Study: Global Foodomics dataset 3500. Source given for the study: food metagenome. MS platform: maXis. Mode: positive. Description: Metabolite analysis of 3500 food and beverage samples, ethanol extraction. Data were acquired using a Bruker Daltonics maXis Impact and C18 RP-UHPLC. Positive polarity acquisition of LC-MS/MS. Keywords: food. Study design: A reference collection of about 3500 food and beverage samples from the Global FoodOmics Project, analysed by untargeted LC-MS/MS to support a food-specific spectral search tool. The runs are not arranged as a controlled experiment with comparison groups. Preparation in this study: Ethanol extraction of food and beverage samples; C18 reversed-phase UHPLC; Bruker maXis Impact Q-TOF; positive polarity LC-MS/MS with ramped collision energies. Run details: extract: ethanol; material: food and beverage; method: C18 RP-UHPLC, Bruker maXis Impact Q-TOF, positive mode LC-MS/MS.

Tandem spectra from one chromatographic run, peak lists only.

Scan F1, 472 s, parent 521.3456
**Mid-size peaks (5 to 25%)** 184.0746
**Big peaks (over 25%)** 519.2637 / 521.3451

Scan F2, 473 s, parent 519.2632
**Small peaks (up to 5%)** 433.1561 / 434.1645
**Big peaks (over 25%)** 519.2661

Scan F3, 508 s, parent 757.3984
**Mid-size peaks (5 to 25%)** 512.2944
**Big peaks (over 25%)** 184.0737 / 511.2868 / 757.3969

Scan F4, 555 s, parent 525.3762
**Small peaks (up to 5%)** 467.3712
**Big peaks (over 25%)** 525.3757

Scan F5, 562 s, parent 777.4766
**Small peaks (up to 5%)** 349.1199 / 775.5103
**Mid-size peaks (5 to 25%)** 184.0746 / 203.0515 / 347.0937 / 774.5013 / 775.0010
**Big peaks (over 25%)** 777.4755

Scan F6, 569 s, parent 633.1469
**Small peaks (up to 5%)** 355.0805
**Big peaks (over 25%)** 633.1492

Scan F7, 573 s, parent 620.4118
**Small peaks (up to 5%)** 148.9975 / 287.9475 / 333.9481 / 391.9744 / 395.9676 / 411.9818 / 457.9807 / 478.9921 / 559.0194
**Mid-size peaks (5 to 25%)** 289.9446 / 331.9535 / 393.9718 / 413.9773 / 415.9744 / 455.9855 / 493.4027 / 541.0093 / 620.4155
**Big peaks (over 25%)** 475.9921 / 477.9892 / 540.0057 / 558.0167

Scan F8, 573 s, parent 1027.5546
**Small peaks (up to 5%)** 681.3409 / 721.3394 / 981.5514 / 982.5602 / 1025.7217
**Mid-size peaks (5 to 25%)** 961.5762 / 962.5803
**Big peaks (over 25%)** 959.5670 / 960.5723

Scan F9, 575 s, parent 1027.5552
**Small peaks (up to 5%)** 962.5704
**Mid-size peaks (5 to 25%)** 961.5756
**Big peaks (over 25%)** 959.5721 / 960.5774

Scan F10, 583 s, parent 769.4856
**Small peaks (up to 5%)** 170.9796 / 194.9997 / 203.0557 / 307.2280 / 325.2163 / 467.2542 / 489.2489 / 492.2578 / 519.2904 / 520.2905 / 767.4666
**Mid-size peaks (5 to 25%)** 184.0739 / 491.2635
**Big peaks (over 25%)** 769.4850

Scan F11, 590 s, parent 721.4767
**Mid-size peaks (5 to 25%)** 107.0880 / 121.1017 / 337.2752 / 443.2553 / 465.2376 / 467.2625 / 551.4989 / 573.4847 / 574.4918 / 575.4980 / 576.5127 / 577.5165 / 596.4727 / 598.4897 / 600.5021 / 621.4824 / 719.4606
**Big peaks (over 25%)** 148.9975 / 595.4707 / 597.4858 / 599.5018 / 721.4758

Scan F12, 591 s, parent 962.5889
**Small peaks (up to 5%)** 682.3458 / 684.3610 / 736.5435
**Mid-size peaks (5 to 25%)** 681.3443 / 683.3610
**Big peaks (over 25%)** 962.5889

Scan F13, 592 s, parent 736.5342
**Small peaks (up to 5%)** 164.0096 / 184.0718 / 733.5439
**Big peaks (over 25%)** 736.5335

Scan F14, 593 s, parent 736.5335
**Small peaks (up to 5%)** 482.3073
**Big peaks (over 25%)** 736.5337

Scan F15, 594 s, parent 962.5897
**Small peaks (up to 5%)** 682.3474 / 684.3651 / 737.5421 / 799.5311
**Mid-size peaks (5 to 25%)** 681.3479 / 683.3641 / 736.5314
**Big peaks (over 25%)** 962.5893

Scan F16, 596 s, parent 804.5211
**Small peaks (up to 5%)** 146.9842 / 504.2882 / 739.5394 / 758.5182 / 801.5465
**Mid-size peaks (5 to 25%)** 738.5299
**Big peaks (over 25%)** 736.5333 / 737.5377

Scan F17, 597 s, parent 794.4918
**Small peaks (up to 5%)** 791.4810
**Mid-size peaks (5 to 25%)** 184.0762 / 738.5446
**Big peaks (over 25%)** 736.5343 / 737.5350

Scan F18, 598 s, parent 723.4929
**Small peaks (up to 5%)** 93.0698 / 135.1187 / 167.0085 / 597.4123
**Mid-size peaks (5 to 25%)** 95.0864 / 263.2374 / 443.2577 / 465.2379 / 573.4879 / 574.4944 / 575.5101 / 576.5071 / 596.4716 / 598.4905 / 600.5072 / 601.5144
**Big peaks (over 25%)** 148.9981 / 595.4693 / 597.4852 / 599.5056 / 721.4789 / 723.4901

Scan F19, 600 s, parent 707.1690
**Big peaks (over 25%)** 707.1700

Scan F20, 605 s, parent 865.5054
**Small peaks (up to 5%)** 335.2545 / 497.3157 / 520.2941 / 559.2842 / 800.5367 / 819.5067 / 820.4987
**Mid-size peaks (5 to 25%)** 519.2943 / 799.5256
**Big peaks (over 25%)** 797.5173 / 798.5211

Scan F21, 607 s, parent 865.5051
**Small peaks (up to 5%)** 259.0802 / 299.0726 / 323.1984 / 335.2667 / 520.2968 / 559.2888 / 560.2924 / 800.5338 / 819.4977 / 820.4971
**Mid-size peaks (5 to 25%)** 519.2953 / 799.5243
**Big peaks (over 25%)** 797.5163 / 798.5207

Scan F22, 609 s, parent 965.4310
**Small peaks (up to 5%)** 520.2858 / 780.5532
**Mid-size peaks (5 to 25%)** 519.2950 / 799.5215
**Big peaks (over 25%)** 797.5167 / 798.5214

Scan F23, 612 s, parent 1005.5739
**Small peaks (up to 5%)** 681.3466 / 699.3633 / 940.6091 / 959.5955 / 960.5859
**Mid-size peaks (5 to 25%)** 939.5925
**Big peaks (over 25%)** 937.5848 / 938.5885

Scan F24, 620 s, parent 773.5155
**Small peaks (up to 5%)** 184.0749 / 195.0002 / 277.1814 / 325.2116 / 489.2350 / 493.2835 / 496.2998 / 631.5577 / 651.4637
**Mid-size peaks (5 to 25%)** 495.2920 / 519.2960 / 770.4855 / 771.5006
**Big peaks (over 25%)** 773.5175

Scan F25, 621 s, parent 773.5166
**Small peaks (up to 5%)** 170.9820 / 195.0018 / 237.2229 / 325.2131 / 489.2406 / 493.2780 / 496.2971 / 521.3099 / 651.4648 / 769.4747 / 770.9953 / 771.4927
**Mid-size peaks (5 to 25%)** 184.0741 / 495.2885 / 519.2939 / 770.4796
**Big peaks (over 25%)** 773.5159

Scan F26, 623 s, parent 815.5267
**Small peaks (up to 5%)** 378.2731 / 461.2461 / 681.5036 / 746.4864
**Mid-size peaks (5 to 25%)** 377.2659 / 745.4731
**Big peaks (over 25%)** 815.5254

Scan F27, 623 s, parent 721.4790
**Mid-size peaks (5 to 25%)** 107.0856 / 226.9530 / 461.2619 / 465.2383 / 573.4954 / 574.4908 / 575.5055 / 576.5058 / 596.4675 / 598.4824 / 599.5040 / 600.5054 / 621.4893 / 719.4496
**Big peaks (over 25%)** 148.9981 / 595.4656 / 597.4854 / 721.4759

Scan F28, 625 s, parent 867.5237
**Small peaks (up to 5%)** 519.2921 / 520.2917 / 522.3263 / 559.2874 / 561.2932 / 562.3009 / 799.3823 / 802.5433 / 821.5188 / 822.5225 / 865.6201
**Mid-size peaks (5 to 25%)** 521.3094 / 801.5427
**Big peaks (over 25%)** 799.5332 / 800.5360

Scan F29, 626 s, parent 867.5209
**Small peaks (up to 5%)** 299.0725 / 323.1950 / 325.2138 / 337.2796 / 499.3231 / 522.3073 / 559.2769 / 561.3036 / 802.5396 / 821.5163 / 822.5204
**Mid-size peaks (5 to 25%)** 519.2914 / 521.3137 / 801.5415
**Big peaks (over 25%)** 799.5331 / 800.5347

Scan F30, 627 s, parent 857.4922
**Small peaks (up to 5%)** 519.2988
**Mid-size peaks (5 to 25%)** 521.3054 / 801.5434
**Big peaks (over 25%)** 799.5317 / 800.5378
